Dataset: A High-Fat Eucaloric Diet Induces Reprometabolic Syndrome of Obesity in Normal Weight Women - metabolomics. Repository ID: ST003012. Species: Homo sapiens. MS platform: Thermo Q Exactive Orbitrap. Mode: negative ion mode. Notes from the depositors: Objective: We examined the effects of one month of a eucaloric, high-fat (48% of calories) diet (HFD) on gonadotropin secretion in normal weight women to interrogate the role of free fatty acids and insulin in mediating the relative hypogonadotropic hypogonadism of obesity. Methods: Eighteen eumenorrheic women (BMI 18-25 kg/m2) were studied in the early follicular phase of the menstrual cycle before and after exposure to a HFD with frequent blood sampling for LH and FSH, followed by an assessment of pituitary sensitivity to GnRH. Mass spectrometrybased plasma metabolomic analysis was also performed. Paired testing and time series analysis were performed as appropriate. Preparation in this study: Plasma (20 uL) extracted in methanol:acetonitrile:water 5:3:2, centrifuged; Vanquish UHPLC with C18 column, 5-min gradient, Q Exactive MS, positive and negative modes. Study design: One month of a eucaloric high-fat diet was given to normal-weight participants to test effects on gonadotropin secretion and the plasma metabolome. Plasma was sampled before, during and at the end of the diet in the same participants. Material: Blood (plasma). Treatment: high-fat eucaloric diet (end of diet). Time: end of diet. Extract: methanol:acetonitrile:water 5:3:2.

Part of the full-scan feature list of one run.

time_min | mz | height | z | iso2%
2.08 | 272.187 | 6.1e4 | - | -
2.08 | 147.117 | 5.0e4 | - | -
2.08 | 295.228 | 3.6e4 | - | -
2.09 | 167.107 | 3.1e5 | - | -
2.09 | 359.263 | 2.3e5 | - | -
2.09 | 431.177 | 2.2e5 | 1 | -
2.09 | 421.263 | 1.2e5 | - | -
2.09 | 155.107 | 1.2e5 | - | -
2.09 | 295.192 | 9.5e4 | - | -
2.09 | 436.283 | 5.1e4 | - | -
2.09 | 122.024 | 4.3e4 | - | -
2.09 | 162.953 | 4.4e5 | - | -
2.09 | 215.165 | 3.1e5 | - | -
2.09 | 283.192 | 2.5e5 | - | -
2.10 | 580.363 | 3.7e5 | 1 | -
2.10 | 566.347 | 3.5e5 | 1 | -
2.10 | 371.139 | 3.1e5 | 1 | -
2.10 | 277.145 | 1.5e5 | - | -
2.10 | 164.950 | 6.9e4 | - | -
2.10 | 579.226 | 5.4e4 | - | -
2.10 | 112.986 | 4.5e4 | - | -
2.10 | 311.014 | 3.8e4 | - | -
2.10 | 853.571 | 6.4e4 | - | -
2.10 | 391.234 | 4.0e4 | - | -
2.11 | 215.010 | 8.5e4 | - | -
2.12 | 828.576 | 6.8e4 | - | -
2.12 | 207.139 | 5.8e4 | - | -
2.12 | 360.266 | 4.8e4 | - | -
2.12 | 325.202 | 3.6e4 | - | -
2.12 | 403.253 | 3.7e5 | - | -
2.12 | 417.268 | 3.2e5 | - | -
2.12 | 282.208 | 2.9e5 | 1 | -
2.12 | 191.107 | 2.0e5 | - | -
2.12 | 357.247 | 1.4e5 | - | -
2.12 | 435.279 | 9.6e4 | - | -
2.12 | 365.183 | 9.3e4 | - | -
2.12 | 333.209 | 8.1e4 | - | -
2.12 | 420.154 | 7.8e4 | - | -
2.12 | 497.168 | 7.6e4 | - | -
2.12 | 469.193 | 7.1e4 | - | -
2.12 | 347.226 | 6.9e4 | - | -
2.12 | 357.229 | 5.4e4 | - | -
2.12 | 501.111 | 5.1e4 | - | -
2.12 | 181.123 | 4.4e4 | - | -
2.12 | 373.260 | 3.7e4 | - | -
2.13 | 419.284 | 4.9e5 | 1 | -
2.13 | 205.123 | 3.5e5 | - | -
2.13 | 243.197 | 2.7e5 | - | -
2.13 | 448.174 | 9.9e4 | - | -
2.13 | 219.102 | 6.7e4 | - | -
2.13 | 319.177 | 5.2e4 | - | -
2.13 | 367.171 | 6.5e4 | - | -
2.14 | 209.118 | 1.7e5 | - | -
2.14 | 249.150 | 4.6e4 | - | -
2.14 | 309.208 | 3.5e5 | 1 | -
2.14 | 211.134 | 3.5e5 | - | -
2.14 | 802.561 | 2.0e5 | - | -
2.14 | 327.218 | 8.2e4 | - | -
2.14 | 371.067 | 7.0e4 | - | -
2.14 | 106.043 | 5.9e4 | - | -
2.14 | 116.924 | 5.4e4 | - | -
2.14 | 237.111 | 4.9e4 | - | -
2.15 | 473.218 | 5.2e5 | 1 | -
2.15 | 459.203 | 4.2e5 | 1 | -
2.15 | 446.171 | 4.0e5 | 1 | -
2.15 | 419.152 | 2.9e5 | - | -
2.15 | 229.181 | 2.8e5 | - | -
2.15 | 468.191 | 2.6e5 | - | -
2.15 | 876.577 | 2.4e5 | - | -
2.15 | 852.568 | 2.3e5 | - | -
2.15 | 433.152 | 1.8e5 | 1 | -
2.15 | 437.291 | 1.4e5 | - | -
2.15 | 421.149 | 1.1e5 | - | -
2.15 | 481.266 | 9.6e4 | - | -
2.15 | 404.256 | 9.4e4 | - | -
2.15 | 213.186 | 8.4e4 | - | -
2.15 | 418.271 | 8.2e4 | - | -
2.15 | 283.109 | 7.8e4 | - | -
2.15 | 329.234 | 6.9e4 | - | -
2.15 | 367.199 | 6.6e4 | - | -
2.15 | 96.066 | 6.5e4 | - | -
2.15 | 216.854 | 5.2e4 | - | -
2.15 | 242.176 | 4.6e4 | - | -
2.15 | 413.166 | 2.1e5 | 1 | -
2.15 | 297.207 | 1.2e5 | - | -
2.15 | 491.144 | 1.1e5 | - | -
2.15 | 339.236 | 8.8e4 | - | -
2.15 | 353.184 | 7.8e4 | - | -
2.15 | 343.268 | 7.6e4 | - | -
2.15 | 479.338 | 7.0e4 | - | -
2.15 | 463.329 | 6.7e4 | - | -
2.15 | 277.184 | 5.4e4 | - | -
2.15 | 361.242 | 4.9e4 | - | -
2.16 | 285.207 | 3.8e5 | 1 | -
2.16 | 225.110 | 9.6e4 | - | -
2.16 | 487.419 | 6.7e4 | - | -
2.16 | 126.030 | 5.9e4 | - | -
2.17 | 371.244 | 9.0e4 | - | -
2.18 | 722.514 | 1.4e5 | - | -
2.18 | 877.580 | 1.3e5 | 1 | -
2.18 | 428.874 | 1.0e5 | - | -
2.18 | 818.590 | 8.2e4 | - | -
2.18 | 91.020 | 1.3e5 | - | -
2.19 | 490.149 | 2.3e5 | - | -
2.19 | 816.578 | 2.2e5 | - | -
2.19 | 431.177 | 1.5e5 | - | -
2.19 | 840.576 | 1.3e5 | 1 | -
2.19 | 425.131 | 1.0e5 | - | -
2.19 | 225.149 | 1.0e5 | - | -
2.19 | 867.588 | 8.1e4 | - | -
2.19 | 795.575 | 7.1e4 | - | -
2.19 | 94.509 | 6.9e4 | - | -
2.19 | 91.021 | 4.8e5 | - | -
2.19 | 297.047 | 2.5e5 | - | -
2.19 | 158.071 | 2.3e5 | - | -
2.19 | 253.181 | 1.9e5 | - | -
2.19 | 359.084 | 1.7e5 | - | -
2.19 | 778.562 | 1.4e5 | - | -
2.19 | 445.369 | 6.3e4 | - | -
2.19 | 152.082 | 6.2e4 | - | -
2.19 | 448.168 | 5.7e4 | - | -
2.19 | 345.283 | 4.8e4 | - | -
2.20 | 210.078 | 2.8e5 | - | -
2.20 | 411.385 | 8.7e4 | - | -
2.20 | 375.259 | 5.2e4 | - | -
2.20 | 445.194 | 6.7e4 | - | -
2.21 | 119.034 | 4.4e5 | - | -
2.21 | 426.188 | 3.7e5 | - | -
2.21 | 255.197 | 2.0e5 | - | -
2.21 | 427.182 | 1.6e5 | - | -
2.21 | 521.389 | 1.3e5 | - | -
2.21 | 390.277 | 1.3e5 | - | -
2.21 | 333.205 | 9.4e4 | - | -
2.21 | 406.308 | 9.1e4 | - | -
2.21 | 535.406 | 8.3e4 | - | -
2.21 | 381.196 | 8.1e4 | - | -
2.21 | 389.331 | 7.1e4 | - | -
2.22 | 241.181 | 3.5e5 | 1 | -
2.22 | 116.932 | 6.1e4 | - | -
2.22 | 239.165 | 6.0e4 | - | -
2.22 | 115.919 | 5.1e4 | - | -
2.22 | 257.176 | 3.7e5 | - | -
2.22 | 315.254 | 1.6e5 | - | -
2.22 | 545.264 | 1.1e5 | - | -
2.22 | 361.241 | 5.3e4 | - | -
2.22 | 340.204 | 5.0e4 | - | -
2.22 | 216.853 | 5.0e4 | - | -
2.23 | 188.093 | 3.4e5 | - | -
2.23 | 451.307 | 2.7e5 | 1 | -
2.23 | 817.581 | 1.2e5 | - | -
2.23 | 129.975 | 8.7e4 | - | -
2.23 | 653.359 | 8.4e4 | - | -
2.23 | 96.066 | 8.2e4 | - | -
2.23 | 793.582 | 6.6e4 | - | -
2.23 | 223.028 | 5.4e4 | - | -
2.23 | 779.567 | 5.1e4 | - | -
2.23 | 347.263 | 5.0e4 | - | -
2.23 | 87.019 | 4.9e4 | - | -
2.23 | 213.089 | 4.6e5 | - | -
2.23 | 185.083 | 3.9e5 | - | -
2.23 | 212.094 | 3.5e5 | - | -
2.23 | 890.593 | 3.1e5 | 1 | -
2.23 | 179.093 | 9.6e4 | - | -
2.23 | 299.223 | 9.5e4 | - | -
2.23 | 467.252 | 9.2e4 | - | -
2.23 | 199.062 | 8.2e4 | - | -
2.23 | 94.028 | 7.2e4 | - | -
2.23 | 141.066 | 7.2e4 | - | -
2.23 | 335.223 | 5.7e4 | - | -
2.24 | 405.305 | 3.5e5 | - | -
2.24 | 453.323 | 3.4e5 | 1 | -
2.24 | 437.291 | 3.0e5 | 1 | -
2.24 | 239.126 | 1.6e5 | - | -
2.24 | 323.223 | 1.0e5 | - | -
2.24 | 804.574 | 6.3e4 | - | -
2.24 | 785.671 | 5.8e4 | - | -
2.24 | 367.214 | 4.2e5 | 1 | -
2.24 | 449.295 | 2.4e5 | 1 | -
2.24 | 501.435 | 1.8e5 | - | -
2.24 | 477.344 | 1.8e5 | - | -
2.24 | 293.213 | 1.7e5 | - | -
2.24 | 221.154 | 1.5e5 | - | -
2.24 | 614.359 | 6.2e4 | - | -
2.24 | 723.518 | 5.9e4 | - | -
2.24 | 793.549 | 5.3e4 | - | -
2.25 | 647.206 | 5.3e4 | - | -
2.25 | 724.528 | 7.8e4 | - | -
2.25 | 842.591 | 7.7e4 | - | -
2.25 | 701.534 | 6.4e4 | - | -
2.27 | 389.198 | 2.6e5 | - | -
2.27 | 467.233 | 2.5e5 | - | -
2.27 | 227.201 | 2.0e5 | - | -
2.27 | 403.213 | 2.0e5 | - | -
2.27 | 792.579 | 1.3e5 | - | -
2.27 | 421.300 | 1.1e5 | - | -
2.27 | 296.231 | 6.6e4 | - | -
2.27 | 375.269 | 6.5e4 | - | -
2.27 | 828.576 | 5.5e4 | - | -
2.27 | 306.201 | 4.9e5 | - | -
2.27 | 389.275 | 4.7e5 | - | -
